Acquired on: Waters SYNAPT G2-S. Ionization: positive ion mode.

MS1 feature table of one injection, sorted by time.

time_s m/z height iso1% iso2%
501 171.143 6.0e2 - -
502 161.091 1.8e3 - -
502 133.058 7.2e2 - -
505 233.076 1.4e4 10 -
505 149.054 5.9e3 - -
505 105.026 1.2e3 - -
505 171.145 7.9e2 - -
505 118.058 7.2e2 - -
505 102.006 6.4e2 - -
509 258.053 6.0e2 - -
509 211.060 5.7e2 - -
512 277.104 1.6e3 - -
512 213.106 1.1e3 - -
513 301.162 1.1e3 - -
514 199.126 5.9e2 - -
514 157.078 5.1e2 - -
517 232.987 3.3e3 - -
517 234.984 2.1e3 - -
517 108.998 7.1e2 - -
517 254.970 5.9e2 - -
521 118.024 5.3e2 - -
525 389.255 1.2e3 26 -
527 315.179 8.0e3 11 -
527 331.155 6.5e2 - -
531 174.007 6.6e2 - -
531 252.024 6.5e2 - -
533 151.052 5.3e2 - -
534 137.036 5.5e3 15 -
534 91.014 5.5e2 - -
538 76.998 8.7e2 - -
538 178.064 8.1e2 - -
538 235.043 7.4e2 - -
539 173.160 7.1e2 - -
540 313.164 2.7e3 - -
540 353.253 7.0e2 - -
540 371.262 5.1e2 - -
543 226.177 1.5e3 - -
543 173.073 6.8e2 - -
544 301.076 9.3e2 - -
544 266.171 7.0e2 - -
544 208.167 5.7e2 - -
545 192.155 7.9e2 - -
549 112.949 5.0e2 - -
551 137.981 2.1e3 - -
551 272.959 9.4e2 - -
551 144.976 8.2e2 - -
551 208.967 5.3e2 - -
552 268.965 4.0e3 - -
552 270.963 3.8e3 - -
552 206.970 1.1e3 - -
552 236.160 6.9e2 - -
556 299.111 1.6e3 - -
560 285.130 1.0e3 - -
560 200.141 6.0e2 - -
561 284.961 6.7e2 - -
561 373.224 1.8e3 16 -
564 213.143 1.9e4 9 -
566 353.251 1.6e3 - -
566 371.261 9.1e2 - -
570 277.084 9.4e2 - -
570 218.151 6.2e2 - -
572 261.109 3.3e4 12 2
572 163.070 2.5e3 16 -
572 105.027 1.6e3 - -
572 229.138 7.4e2 - -
572 118.059 6.8e2 - -
572 182.957 5.8e2 - -
572 199.176 5.7e2 - -
572 173.075 5.2e2 - -
575 104.002 8.0e2 - -
576 283.151 1.1e3 - -
577 308.209 7.2e2 - -
577 243.158 5.8e2 - -
581 353.251 1.5e3 33 -
581 371.260 1.3e3 - -
581 194.112 5.7e2 - -
582 250.176 2.7e3 - -
582 193.153 5.6e2 - -
583 184.880 5.9e2 - -
584 192.134 2.0e3 - -
585 99.505 5.5e2 - -
585 241.882 5.4e2 - -
587 181.118 8.4e2 - -
589 381.256 4.9e3 - -
589 365.174 8.4e2 - -
590 431.285 2.0e5 25 3
590 337.255 7.5e4 22 -
590 319.244 3.4e4 - -
590 213.160 1.3e4 20 -
590 245.152 1.1e4 - -
590 247.168 9.1e3 - -
590 209.129 9.1e3 - -
590 159.111 8.7e3 - -
590 259.168 7.5e3 - -
590 145.095 6.7e3 - -
590 239.177 6.6e3 - -
590 185.128 5.2e3 - -
590 365.282 4.8e3 16 -
590 240.230 4.4e3 - -
590 254.201 4.4e3 - -
590 157.096 4.0e3 - -
590 211.145 4.0e3 - -
590 183.112 3.8e3 - -
590 173.128 3.1e3 - -
590 287.201 3.0e3 - -
590 201.160 2.9e3 - -
590 169.096 2.9e3 - -
590 299.201 2.8e3 - -
590 131.079 2.5e3 - -
590 119.079 2.2e3 - -
590 133.095 2.1e3 - -
590 241.157 1.7e3 - -
590 221.151 1.6e3 - -
590 409.189 1.6e3 - -
590 175.143 1.4e3 - -
590 207.134 1.2e3 - -
590 135.111 1.1e3 - -
590 193.119 1.1e3 - -
590 235.166 1.1e3 - -
590 233.151 9.7e2 - -
590 167.102 9.5e2 - -
590 107.079 8.6e2 - -
590 343.192 6.5e2 - -
590 95.079 6.5e2 - -
590 149.126 5.5e2 - -
590 161.090 5.1e2 - -
594 355.268 1.3e6 39 5
594 373.279 4.3e5 24 3
594 447.259 1.0e5 22 -
594 215.116 8.2e3 25 -
594 199.144 7.6e3 - -
594 426.329 7.5e3 - -
594 241.193 6.9e3 - -
594 224.121 6.3e3 20 -
594 227.140 6.3e3 - -
594 444.204 4.4e3 - -
594 428.276 4.3e3 - -
594 426.193 3.1e3 - -
594 143.080 2.6e3 - -
594 197.104 2.3e3 - -
594 115.047 2.1e3 - -
594 147.111 2.0e3 - -
594 165.065 1.9e3 - -
594 161.127 1.7e3 - -
594 427.197 1.6e3 - -
594 105.063 1.6e3 - -
594 506.254 1.4e3 - -
594 227.604 1.4e3 - -
594 249.183 1.2e3 - -
594 206.612 1.1e3 - -
594 118.059 1.0e3 - -
594 463.225 9.0e2 - -
594 195.135 7.9e2 - -
594 251.178 7.8e2 - -
594 121.095 7.3e2 - -
594 226.623 6.8e2 - -
594 81.063 5.9e2 - -
594 503.244 5.7e2 - -
594 175.108 5.3e2 - -
594 209.149 4.9e2 - -
594 109.095 4.9e2 - -
596 158.148 3.7e3 - -
596 244.261 2.0e3 - -
596 289.177 8.5e2 - -
596 485.234 6.5e2 - -
596 197.126 5.3e2 - -
598 365.208 2.0e3 23 -
598 325.213 2.0e3 21 -
600 381.184 5.3e2 - -
602 288.289 4.4e3 19 -
602 214.249 1.9e3 16 -
603 271.187 2.6e3 12 -
603 230.245 2.5e3 - -
603 172.164 1.7e3 - -
603 627.241 1.6e3 - -
603 611.266 1.0e3 42 -
607 244.261 2.0e3 21 -
607 228.265 1.8e3 - -
607 124.958 7.1e2 - -
608 191.138 1.1e3 - -
608 229.141 5.8e2 - -
609 171.133 1.1e3 - -
609 72.930 5.5e2 - -
609 219.134 5.1e2 - -
611 299.184 1.9e3 - -
612 257.116 6.8e2 - -
612 437.272 5.6e2 - -
614 411.148 1.2e3 - -
614 373.190 1.2e3 - -
614 395.173 1.0e3 22 -
615 311.148 4.9e2 - -
619 245.077 6.5e3 14 -
619 149.017 5.4e3 - -
619 163.033 1.0e3 - -
621 209.151 7.5e2 - -
621 307.134 6.4e2 - -
621 172.164 5.9e2 - -
621 281.101 5.6e2 - -
622 267.155 9.0e2 - -
623 269.171 8.1e2 - -
623 171.134 5.9e2 - -
623 231.171 4.9e2 - -
624 376.264 5.0e3 - -
624 350.990 4.3e3 - -
624 174.987 3.7e3 - -
624 348.993 3.6e3 - -
624 98.977 3.2e3 - -
624 250.998 3.0e3 - -
624 252.995 2.3e3 - -
624 329.006 1.5e3 - -
624 785.307 1.5e3 47 -
624 327.010 1.4e3 - -
624 176.985 1.1e3 - -
624 352.988 1.1e3 - -
624 269.097 7.4e2 - -
624 331.003 5.3e2 - -
626 460.203 1.9e3 - -
626 476.178 1.5e3 - -
626 769.335 1.3e3 41 11
626 249.183 9.9e2 - -
628 350.257 2.0e3 30 -
631 111.085 6.7e2 - -
631 124.080 6.0e2 - -
632 252.121 1.3e3 - -
632 537.222 4.9e2 - -
633 214.123 3.3e3 - -
633 215.122 1.3e3 - -
636 349.108 7.4e2 - -
637 285.204 9.6e2 - -
637 523.187 9.3e2 - -
637 507.211 7.8e2 - -
637 329.232 2.4e3 - -
637 239.087 8.4e2 - -
637 301.076 6.8e2 - -
637 535.349 5.3e2 - -
637 345.206 5.1e2 - -
637 189.159 5.0e2 - -
639 453.177 1.4e4 25 -
639 437.202 7.1e3 33 -
639 415.218 4.7e3 - -
639 119.079 1.8e3 - -
639 374.331 1.7e3 - -
641 304.301 2.3e3 - -
641 113.957 2.3e3 - -
641 268.262 2.1e3 - -
641 409.290 2.0e3 - -
641 372.316 1.7e3 - -
641 393.315 1.2e3 - -
641 141.952 8.3e2 - -
641 316.321 7.7e2 - -
641 192.155 6.8e2 - -
644 184.880 4.9e2 - -
645 258.277 1.3e3 - -
645 272.294 1.2e3 - -
645 209.186 2.3e3 24 -
647 213.182 7.3e2 - -
648 377.172 8.2e2 - -
648 397.168 7.0e2 35 -
649 399.154 6.1e2 - -
649 256.083 6.1e2 - -
650 239.159 1.2e3 - -
650 241.175 1.1e3 - -
650 99.505 6.6e2 - -
652 285.204 5.3e3 - -
652 357.283 1.5e3 - -
652 301.178 1.4e3 - -
652 135.111 6.5e2 - -
652 198.181 5.6e2 - -
654 329.232 6.3e2 - -
656 337.238 2.4e3 19 -
656 111.085 1.3e3 - -
656 353.213 1.2e3 15 32
656 243.882 6.7e2 - -
658 293.208 2.3e3 - -
658 191.175 1.2e3 - -
658 309.183 7.9e2 - -
658 253.216 6.1e2 - -
658 507.232 5.8e2 - -
658 811.344 5.4e2 - -
659 186.181 2.7e3 16 -
659 285.095 1.9e3 19 -
659 381.266 6.4e2 - -
659 167.065 6.0e2 - -
659 341.199 4.9e2 - -
661 337.107 3.7e4 15 3
661 369.283 1.1e4 27 -
661 149.054 7.4e3 - -
661 353.082 4.5e3 15 -
661 435.207 3.1e3 23 -
661 387.295 2.9e3 - -
661 451.182 2.2e3 14 15
661 357.282 2.0e3 - -
661 105.027 1.6e3 - -
661 445.301 1.4e3 - -
661 118.059 8.1e2 - -
661 229.139 5.7e2 - -
662 253.138 1.4e3 - -
662 357.242 1.1e3 - -
662 597.249 8.0e2 - -
662 365.202 7.8e2 - -
662 581.274 7.2e2 - -
662 307.189 6.0e2 - -
664 235.166 7.1e2 - -
664 122.958 6.4e2 - -
666 241.881 7.7e2 - -
666 124.080 6.9e2 - -
667 209.150 6.1e2 - -
670 839.323 7.7e3 44 21
670 823.349 6.3e3 25 -
670 818.394 2.8e3 28 -
670 229.083 7.4e2 - -
670 271.168 7.3e2 - -
672 432.893 2.6e3 - -
672 314.344 2.5e3 - -
672 318.924 1.8e3 - -
672 322.181 7.7e2 - -
672 283.187 7.2e2 - -
672 208.949 6.8e2 - -
672 103.068 5.5e2 - -
674 430.896 3.2e3 - -
674 333.336 1.9e3 - -
674 322.184 1.2e3 - -
674 98.977 5.7e2 - -
676 400.348 1.8e4 24 -
676 402.364 9.6e3 - -
676 332.334 5.1e3 - -
676 283.262 1.1e3 - -
676 227.198 6.7e2 - -
678 249.181 1.2e3 - -
678 251.163 1.1e3 - -
678 115.957 7.2e2 - -
678 211.108 5.5e2 - -
679 273.109 3.9e3 - -
679 149.018 1.8e3 - -
679 1069.421 5.5e2 - -
682 284.331 2.8e3 - -
683 241.175 1.2e3 - -
683 373.355 5.5e2 - -
684 124.080 8.5e2 - -
684 397.168 8.4e2 - -
684 270.101 5.3e2 - -
685 315.196 1.0e3 - -
685 215.124 6.8e2 - -
685 271.082 5.2e2 - -
685 428.384 5.0e2 - -
686 200.197 3.3e3 10 -
688 326.380 6.8e3 25 -
688 299.220 9.3e2 - -
688 255.191 8.1e2 - -
688 324.198 5.6e2 - -
689 327.080 1.9e4 17 -
689 349.063 2.3e3 - -
689 239.087 8.7e2 - -
689 479.285 6.2e2 - -
690 451.195 9.0e2 - -
690 295.188 4.9e2 - -
691 416.379 1.1e3 - -
691 273.166 6.4e2 - -
691 211.165 5.6e2 - -
693 307.095 1.9e3 - -
693 163.070 9.6e2 - -
693 309.185 4.9e2 - -
697 357.173 1.6e3 35 -
697 437.322 1.5e3 - -
697 285.094 1.1e3 25 -
697 296.296 1.0e3 - -
697 237.182 6.6e2 - -
697 783.351 6.3e2 - -
697 365.209 4.9e2 - -
697 413.144 7.3e2 - -
699 289.154 5.1e3 8 -
699 98.977 3.9e3 - -
699 155.041 2.3e3 - -
699 211.105 2.3e3 - -
699 267.171 2.1e3 - -
699 195.170 4.9e2 - -
700 235.167 7.4e3 20 -
700 284.294 8.5e2 - -
700 112.080 4.8e2 - -
702 161.090 5.7e3 5 -
702 249.184 4.5e3 11 -
702 133.058 1.6e3 - -
702 177.123 1.5e3 - -
702 176.114 1.0e3 - -
702 287.199 8.3e2 - -
702 263.198 7.0e2 - -
702 609.898 4.9e2 - -
704 275.109 3.3e3 7 -
704 209.150 1.8e3 - -
704 241.214 1.2e3 - -
704 587.384 1.0e3 - -
704 565.371 9.9e2 - -
707 430.397 2.6e3 - -
707 457.300 2.3e3 - -
707 283.078 1.5e3 - -
707 521.340 1.1e3 - -
707 543.356 9.0e2 - -
707 371.190 7.4e2 - -
709 499.327 8.8e2 81 -
709 980.640 8.4e2 - -
